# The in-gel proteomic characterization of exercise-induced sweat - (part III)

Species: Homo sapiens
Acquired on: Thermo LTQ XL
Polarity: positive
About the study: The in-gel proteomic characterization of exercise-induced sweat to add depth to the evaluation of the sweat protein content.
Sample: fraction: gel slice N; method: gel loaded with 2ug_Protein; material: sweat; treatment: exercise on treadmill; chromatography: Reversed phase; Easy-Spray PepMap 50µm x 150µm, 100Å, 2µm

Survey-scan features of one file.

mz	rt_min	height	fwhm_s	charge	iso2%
659.331	15.26	7.6e3	58	-	-
681.314	15.26	7.0e3	58	-	-
786.364	15.38	1.3e4	90	-	-
826.349	15.38	9.6e3	93	-	-
754.343	15.51	1.9e4	95	-	-
771.332	15.51	1.4e4	112	-	-
764.299	15.51	1.3e4	64	-	-
730.343	15.63	1.2e4	123	-	-
749.349	15.76	1.1e4	80	-	-
795.407	15.88	1.8e4	132	-	-
648.803	15.88	1.7e4	81	-	-
636.299	15.88	1.4e4	104	-	-
724.326	15.88	1.3e4	110	-	-
518.291	15.88	1.2e4	81	-	-
403.182	15.88	7.8e3	45	-	-
769.356	16.00	1.5e4	73	-	-
531.746	16.00	1.3e4	181	2	-
610.333	16.00	7.6e3	58	-	-
849.407	16.13	1.7e4	95	-	-
867.409	16.13	1.1e4	73	-	-
909.399	16.13	1.0e4	74	-	-
708.361	16.13	8.5e3	60	-	-
887.419	16.25	1.3e4	66	-	-
519.311	16.25	1.3e4	102	-	-
692.333	16.25	1.3e4	82	-	-
631.387	16.25	1.2e4	95	-	-
710.338	16.25	1.1e4	82	-	-
398.206	16.25	1.1e4	89	-	-
356.720	16.25	1.1e4	52	-	-
796.407	16.25	8.9e3	66	-	-
652.786	16.37	1.4e4	66	-	-
653.277	16.50	1.8e4	179	-	-
862.401	16.50	1.6e4	88	-	-
670.353	16.50	1.1e4	89	-	-
816.364	16.50	1.0e4	59	-	-
1003.386	16.50	9.6e3	89	-	-
384.207	16.62	1.5e4	95	-	-
658.271	16.62	1.4e4	65	-	-
387.216	16.62	1.2e4	96	-	-
416.035	16.62	1.1e4	184	-	-
575.237	16.74	1.7e4	87	-	-
613.248	16.74	1.6e4	164	-	-
522.266	16.74	1.4e4	73	-	-
395.262	16.74	1.3e4	109	-	-
493.242	16.74	1.3e4	59	-	-
789.254	16.74	1.2e4	80	-	-
827.428	16.86	1.9e4	124	-	-
903.381	16.86	1.6e4	94	-	-
376.225	16.86	1.5e4	139	-	-
637.779	16.86	1.4e4	94	-	-
695.267	16.86	1.3e4	123	-	-
698.253	16.86	1.2e4	108	-	-
581.274	16.86	1.1e4	80	-	-
718.352	16.86	8.7e3	44	-	-
782.370	16.86	7.9e3	65	-	-
636.203	16.98	1.8e4	116	-	-
871.389	16.98	1.8e4	95	-	-
401.286	16.98	1.7e4	172	-	-
775.403	16.98	1.7e4	145	-	-
809.261	16.98	1.6e4	130	-	-
657.256	17.10	1.8e4	101	-	-
651.241	17.10	1.7e4	128	-	-
647.207	17.10	1.5e4	72	-	-
454.190	17.10	1.5e4	87	-	-
627.252	17.10	1.3e4	94	-	-
638.256	17.10	9.1e3	65	-	-
622.321	17.22	1.8e4	120	-	-
666.288	17.22	1.7e4	201	-	-
866.408	17.22	1.6e4	72	-	-
682.349	17.33	1.4e4	116	-	-
1167.440	17.33	1.4e4	36	-	-
1141.502	17.33	1.2e4	79	-	-
702.230	17.45	1.9e4	123	-	-
614.221	17.45	1.9e4	102	-	-
584.289	17.45	1.3e4	50	-	-
615.225	17.57	1.9e4	120	-	-
370.244	17.57	1.7e4	186	-	-
1156.495	17.57	1.5e4	107	-	-
639.743	17.57	1.5e4	36	-	-
768.275	17.57	1.5e4	114	-	-
801.408	17.57	1.1e4	50	-	-
388.254	17.57	1.0e4	116	-	-
781.304	17.70	1.5e4	106	-	-
574.232	17.70	1.5e4	57	-	-
583.354	17.70	1.3e4	157	-	-
477.277	17.70	1.2e4	108	-	-
565.245	17.70	1.2e4	120	-	-
403.229	17.70	1.1e4	43	-	-
750.377	17.82	1.7e4	98	-	-
753.306	17.94	1.9e4	150	-	-
791.257	17.94	1.7e4	72	-	-
579.252	17.94	1.6e4	77	-	-
613.297	17.94	1.6e4	94	-	-
1128.485	17.94	1.5e4	121	-	-
460.249	17.94	1.4e4	179	-	-
367.208	17.94	1.4e4	120	-	-
561.269	18.06	1.7e4	86	-	-
413.250	18.06	1.4e4	160	-	-
596.272	18.06	9.7e3	48	-	-
739.312	18.18	1.5e4	135	-	-
737.278	18.30	1.6e4	157	-	-
656.285	18.30	1.3e4	194	-	-
894.300	18.41	1.9e4	63	-	-
530.280	18.41	1.6e4	122	-	-
356.217	18.41	1.1e4	78	-	-
661.292	18.41	1.1e4	106	-	-
763.292	18.51	1.9e4	99	-	-
512.219	18.51	1.8e4	150	-	-
699.286	18.51	1.6e4	100	-	-
828.272	18.51	1.4e4	129	-	-
419.268	18.51	1.3e4	56	-	-
361.024	18.51	1.1e4	49	-	-
577.124	18.51	9.8e3	41	-	-
820.292	18.62	1.6e4	56	-	-
654.276	18.62	1.4e4	164	-	-
852.283	18.74	1.4e4	78	-	-
850.251	18.74	1.3e4	99	-	-
571.342	18.74	1.1e4	124	-	-
1118.451	18.87	1.0e4	72	-	-
850.308	18.99	2.0e4	99	-	-
779.365	18.99	1.9e4	92	-	-
796.289	18.99	1.6e4	136	-	-
819.320	18.99	1.4e4	180	-	-
813.304	18.99	1.3e4	80	-	-
916.282	18.99	1.2e4	44	-	-
1157.552	18.99	1.2e4	58	-	-
612.339	18.99	1.1e4	99	-	-
720.304	18.99	9.8e3	42	-	-
787.254	18.99	9.7e3	94	-	-
682.331	19.11	1.6e4	115	-	-
816.337	19.11	1.5e4	93	-	-
430.886	19.11	1.0e4	213	-	-
556.308	19.11	8.0e3	44	-	-
357.670	19.23	7.2e3	50	-	-
944.442	19.35	1.7e4	116	-	-
872.292	19.35	1.2e4	85	-	-
1015.477	19.48	1.5e4	43	-	-
829.329	19.48	7.8e3	36	-	-
835.280	19.48	6.8e3	73	-	-
944.520	19.60	1.9e4	29	-	-
681.298	19.60	7.5e3	51	-	-
1117.446	19.72	2.0e4	158	-	-
670.815	19.72	1.4e4	36	-	-
950.457	19.72	1.2e4	36	-	-
604.376	19.83	1.5e4	59	-	-
820.294	19.83	1.1e4	37	-	-
432.884	19.83	8.0e3	154	-	-
618.291	19.96	7.6e3	95	-	-
709.349	20.08	1.7e4	146	-	-
504.106	20.08	1.0e4	303	-	-
780.388	20.08	8.3e3	58	-	-
519.137	20.08	6.6e3	103	-	-
674.344	20.08	6.5e3	73	-	-
563.758	20.20	7.1e3	37	-	-
661.296	20.33	1.3e4	95	-	-
732.334	20.33	1.2e4	51	-	-
446.118	20.33	1.0e4	220	-	-
704.355	20.57	1.1e4	162	-	-
588.297	20.57	9.2e3	139	-	-
724.131	20.57	7.2e3	58	-	-
518.220	20.81	1.9e4	118	-	-
849.411	20.81	1.9e4	132	-	-
638.312	20.81	1.7e4	102	-	-
577.280	20.94	1.9e4	132	-	-
567.275	20.94	1.6e4	154	-	-
509.110	20.94	1.2e4	110	-	-
487.066	21.06	1.6e4	52	-	-
445.211	21.06	7.8e3	59	-	-
528.029	21.06	7.6e3	147	-	-
566.131	21.06	7.3e3	74	-	-
545.266	21.17	1.8e4	30	-	-
514.279	21.17	1.7e4	37	-	-
715.408	21.17	1.5e4	52	-	-
357.176	21.17	1.3e4	59	-	-
606.236	21.17	7.5e3	88	-	-
1036.460	21.30	1.7e4	73	1	-
447.183	21.30	1.7e4	125	-	-
914.466	21.30	1.6e4	30	-	-
384.125	21.30	1.6e4	162	-	-
426.197	21.30	8.4e3	52	-	-
715.260	21.30	8.0e3	73	-	-
519.222	21.30	5.9e3	88	-	-
463.087	21.42	1.7e4	132	-	-
597.996	21.42	1.0e4	103	-	-
496.239	21.55	1.5e4	81	-	-
623.252	21.55	1.3e4	88	-	-
642.323	21.55	1.2e4	59	-	-
433.254	21.55	1.1e4	59	-	-
533.068	21.55	6.0e3	88	-	-
740.110	21.55	5.7e3	103	-	-
486.042	21.68	1.9e4	154	-	-
588.113	21.68	1.7e4	103	-	-
1247.588	21.68	1.4e4	37	-	-
405.259	21.68	1.2e4	73	-	-
630.956	21.68	6.4e3	117	-	-
475.285	21.80	1.9e4	52	-	-
714.256	21.80	1.8e4	118	-	-
506.048	21.80	1.6e4	132	-	-
491.098	21.80	1.3e4	117	-	-
369.059	21.80	7.5e3	59	-	-
